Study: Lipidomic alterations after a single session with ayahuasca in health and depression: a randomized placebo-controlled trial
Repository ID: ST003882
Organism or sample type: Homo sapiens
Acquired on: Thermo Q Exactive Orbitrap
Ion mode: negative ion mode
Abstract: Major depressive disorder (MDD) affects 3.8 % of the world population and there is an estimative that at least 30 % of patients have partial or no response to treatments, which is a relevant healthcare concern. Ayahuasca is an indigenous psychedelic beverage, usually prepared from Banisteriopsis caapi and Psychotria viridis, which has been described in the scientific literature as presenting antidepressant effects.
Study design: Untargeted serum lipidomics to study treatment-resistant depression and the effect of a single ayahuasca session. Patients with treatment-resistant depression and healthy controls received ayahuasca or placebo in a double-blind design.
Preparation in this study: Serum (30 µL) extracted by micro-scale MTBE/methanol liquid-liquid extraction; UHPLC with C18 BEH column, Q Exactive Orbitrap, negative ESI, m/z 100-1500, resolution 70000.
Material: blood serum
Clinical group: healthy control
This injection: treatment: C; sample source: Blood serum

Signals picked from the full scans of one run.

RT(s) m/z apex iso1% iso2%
683 287.0449 2.6e5 - -
683 443.2286 2.2e5 - -
683 385.1876 2.2e5 - -
684 261.1344 3.1e5 - -
684 126.9050 2.1e5 - -
684 167.9318 2.1e5 - -
685 257.0520 3.2e5 - -
685 438.9672 5.2e5 - -
685 676.7058 4.4e5 - -
685 125.9948 2.3e5 - -
685 243.0872 2.2e5 - -
686 141.0125 3.0e5 - -
686 271.1915 2.9e5 - -
686 202.9969 2.6e5 - -
686 227.0537 2.5e5 - -
686 385.2234 2.0e5 - -
686 427.2344 1.9e5 - -
688 203.9826 2.9e5 - -
688 477.3253 2.6e5 - -
688 574.9653 2.5e5 - -
688 283.2281 2.5e5 - -
688 461.2757 2.2e5 - -
688 377.9668 2.1e5 - -
688 487.2548 2.7e5 - -
688 423.4207 2.7e5 - -
689 927.9480 3.0e5 - -
689 358.9619 2.9e5 - -
689 234.9757 2.6e5 - -
689 396.1468 2.4e5 - -
690 847.6529 4.4e5 - -
690 173.0042 3.6e5 - -
690 300.0810 2.6e5 - -
690 253.1073 2.4e5 - -
690 355.1763 2.4e5 - -
690 195.1027 2.4e5 - -
691 485.3086 2.9e5 - -
691 349.1423 2.3e5 - -
692 411.1790 2.2e5 - -
693 531.3172 3.1e5 - -
693 487.2907 3.1e5 - -
693 385.2596 2.8e5 - -
693 202.9969 2.8e5 - -
693 211.0977 2.8e5 - -
693 359.2439 2.5e5 - -
693 671.5779 2.4e5 - -
693 323.1687 2.3e5 - -
693 341.2228 2.3e5 - -
693 355.0109 2.0e5 - -
693 592.3206 2.0e5 - -
693 320.1098 1.8e5 - -
693 669.2959 5.0e5 - -
693 309.2051 4.2e5 - -
693 619.2994 2.7e5 - -
693 483.1734 2.5e5 - -
693 409.3322 2.4e5 - -
693 291.1451 2.2e5 - -
693 125.0971 2.1e5 - -
694 475.1748 3.0e5 - -
694 381.1686 2.3e5 - -
694 399.2749 1.9e5 - -
695 447.2709 3.4e5 - -
695 509.3534 2.4e5 - -
695 459.2963 1.7e5 - -
695 461.2757 4.0e5 - -
695 280.9790 3.7e5 - -
695 327.2177 2.7e5 - -
695 418.2152 2.5e5 - -
695 306.0265 2.4e5 - -
695 170.9112 2.3e5 - -
696 577.5926 3.2e5 - -
696 848.6548 3.1e5 - -
696 353.3061 2.7e5 - -
696 561.2887 2.5e5 - -
696 159.1026 2.4e5 - -
696 432.9508 2.3e5 - -
697 759.7960 4.5e5 63 -
697 1090.8301 3.9e5 - -
697 1089.8266 3.3e5 - -
697 343.1400 2.6e5 - -
697 209.0672 2.1e5 - -
697 508.2394 2.1e5 - -
698 621.0011 3.0e5 - -
698 357.1560 2.8e5 - -
698 295.0955 2.5e5 - -
698 141.0533 1.8e5 - -
698 371.2802 2.8e5 - -
698 466.4346 2.6e5 - -
698 271.1554 2.5e5 - -
698 517.2648 2.1e5 - -
699 253.1432 2.7e5 - -
699 112.0768 2.4e5 - -
699 301.0110 1.9e5 - -
700 422.3021 4.1e5 - -
700 369.1276 2.9e5 - -
700 245.1760 2.3e5 - -
700 387.2390 2.1e5 - -
700 351.2518 3.6e5 - -
700 451.2110 3.4e5 - -
700 171.0664 3.1e5 - -
700 459.2239 2.8e5 - -
